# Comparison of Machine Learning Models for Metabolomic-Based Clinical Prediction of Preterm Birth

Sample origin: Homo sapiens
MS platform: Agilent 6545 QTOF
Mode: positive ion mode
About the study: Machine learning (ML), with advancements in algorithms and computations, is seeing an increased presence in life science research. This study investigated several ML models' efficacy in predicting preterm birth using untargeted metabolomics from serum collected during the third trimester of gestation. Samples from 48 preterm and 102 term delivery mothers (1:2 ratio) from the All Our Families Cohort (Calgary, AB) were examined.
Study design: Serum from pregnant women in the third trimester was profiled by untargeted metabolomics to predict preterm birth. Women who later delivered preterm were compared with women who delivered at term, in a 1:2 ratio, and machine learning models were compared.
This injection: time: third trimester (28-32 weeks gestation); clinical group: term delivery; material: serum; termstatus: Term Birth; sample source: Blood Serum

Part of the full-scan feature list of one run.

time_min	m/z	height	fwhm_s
12.96	511.335	1.5e3	4
12.96	605.374	1.1e3	4
12.96	543.399	6.8e2	7
12.97	489.353	2.3e3	5
12.97	559.393	1.4e3	4
12.97	541.384	1.3e3	5
12.97	537.411	2.3e3	3
12.98	90.976	2.9e3	6
12.98	493.325	1.0e3	6
12.98	401.135	1.7e3	4
12.98	301.210	1.2e3	4
12.99	226.951	4.0e3	7
12.99	140.068	1.4e3	7
12.99	675.377	6.5e2	3
13.00	607.390	3.6e3	3
13.00	515.368	2.3e3	5
13.00	537.350	8.1e2	6
13.01	158.964	2.2e3	8
13.01	659.374	8.4e2	6
13.01	449.140	1.3e3	6
13.01	517.127	8.9e2	6
13.02	437.191	1.4e3	9
13.02	107.966	9.6e2	53
13.02	539.366	7.1e2	7
13.02	591.385	6.6e2	6
13.02	243.941	1.1e3	32
13.03	517.384	7.8e2	6
13.04	461.285	3.3e3	3
13.04	483.267	1.2e3	3
13.04	484.361	7.6e2	3
13.05	471.306	8.1e2	3
13.05	395.219	4.7e3	9
13.06	406.328	3.6e3	8
13.07	397.214	1.6e3	9
13.08	514.444	1.6e3	5
13.08	186.980	8.5e2	3
13.11	294.937	6.0e2	38
13.12	535.333	1.2e3	4
13.12	489.353	1.1e3	4
13.12	511.334	6.1e2	3
13.12	617.472	1.4e3	4
13.12	407.168	8.9e2	8
13.12	639.454	7.3e2	4
13.12	515.366	6.0e2	4
13.13	615.457	1.5e3	4
13.13	140.068	1.3e3	7
13.13	427.150	9.6e2	3
13.13	517.385	7.0e2	7
13.13	535.395	2.7e3	3
13.13	90.976	1.5e3	5
13.14	589.441	1.5e3	3
13.14	557.378	1.3e3	3
13.14	711.406	6.7e2	4
13.14	475.155	5.9e2	5
13.14	541.384	8.1e2	4
13.14	463.374	7.8e2	3
13.16	607.390	2.5e3	4
13.17	586.502	1.1e3	6
13.18	339.181	1.6e3	9
13.22	578.403	9.2e2	4
13.32	638.213	7.3e2	30
13.35	409.234	8.4e2	5
13.49	409.234	1.9e3	4
13.54	124.087	8.8e2	97
13.71	483.306	9.9e2	4
13.80	365.134	1.1e3	78
13.81	286.905	8.4e2	34
13.90	412.319	6.0e2	204
13.98	245.879	1.2e3	35
13.99	105.953	9.3e2	93
14.01	633.148	6.2e2	4
14.02	243.884	2.8e3	44
14.03	284.910	2.0e3	35
14.08	460.267	1.2e3	19
14.09	426.248	1.1e3	5
14.11	617.473	2.5e3	4
14.11	519.400	2.4e3	3
14.11	542.476	1.9e3	4
14.11	640.549	1.4e3	4
14.11	382.223	1.2e3	5
14.11	341.197	9.2e2	5
14.11	450.210	6.6e2	5
14.22	103.955	2.1e3	96
14.22	441.403	7.7e2	6
14.23	396.345	6.0e2	5
14.34	494.564	6.7e2	80
14.40	713.233	1.5e3	29
14.45	146.980	3.6e3	96
14.49	712.232	2.1e3	30
14.49	393.296	8.3e2	5
14.54	714.231	1.0e3	31
14.58	299.138	1.1e3	6
14.61	584.261	1.5e3	6
14.61	641.188	8.1e2	6
14.69	125.972	7.0e2	14
14.70	338.341	3.3e3	6
14.71	102.954	7.0e2	15
14.72	185.988	1.5e3	15
14.72	339.343	7.0e2	7
14.72	147.952	6.7e2	14
14.72	252.972	7.3e2	24
14.73	453.783	5.9e2	12
14.75	203.971	4.5e3	11
14.75	114.956	4.4e3	13
14.75	142.991	1.9e3	14
14.75	141.983	1.7e3	13
14.75	84.945	1.6e3	12
14.75	91.008	1.6e3	9
14.75	113.947	9.8e2	15
14.75	86.941	5.9e2	14
14.75	124.964	2.1e3	8
14.75	128.962	1.3e3	14
14.75	87.936	1.2e3	13
14.75	92.006	1.0e3	7
14.75	162.944	9.6e2	10
14.76	140.995	4.8e3	13
14.76	139.988	4.7e3	13
14.76	101.964	2.1e3	16
14.76	75.945	7.2e2	13
14.76	71.990	6.5e2	5
14.76	70.991	4.7e3	8
14.76	115.964	3.0e3	12
14.76	85.941	3.0e3	13
14.76	160.949	2.6e3	10
14.76	116.952	1.5e3	14
14.76	111.020	1.1e3	11
14.76	78.999	9.8e2	7
14.76	494.809	6.7e2	11
14.77	126.967	3.0e3	17
14.77	245.879	2.8e3	13
14.77	117.959	1.3e3	12
14.77	57.934	7.9e2	13
14.77	205.968	6.0e2	10
14.77	92.503	1.1e3	9
14.77	138.980	1.0e3	8
14.77	285.911	8.3e2	14
14.77	116.971	6.5e2	12
14.78	286.906	2.0e3	14
14.81	684.201	3.4e3	15
14.81	686.199	1.4e3	16
14.83	685.202	1.8e3	17
14.85	281.247	1.9e3	6
14.85	317.267	8.4e2	9
14.94	653.426	2.1e3	13
14.95	619.489	1.4e3	10
15.06	226.951	1.1e3	1
15.57	118.122	7.3e2	18
15.86	924.013	2.8e3	1
16.09	118.122	5.9e2	3
16.10	924.013	2.6e3	12
16.28	118.122	6.2e2	10
16.76	122.054	3.1e3	14
17.06	118.122	6.3e2	30
17.94	122.053	3.1e3	17
18.19	118.122	6.4e2	6
18.56	118.122	6.4e2	12
18.71	118.122	6.8e2	11
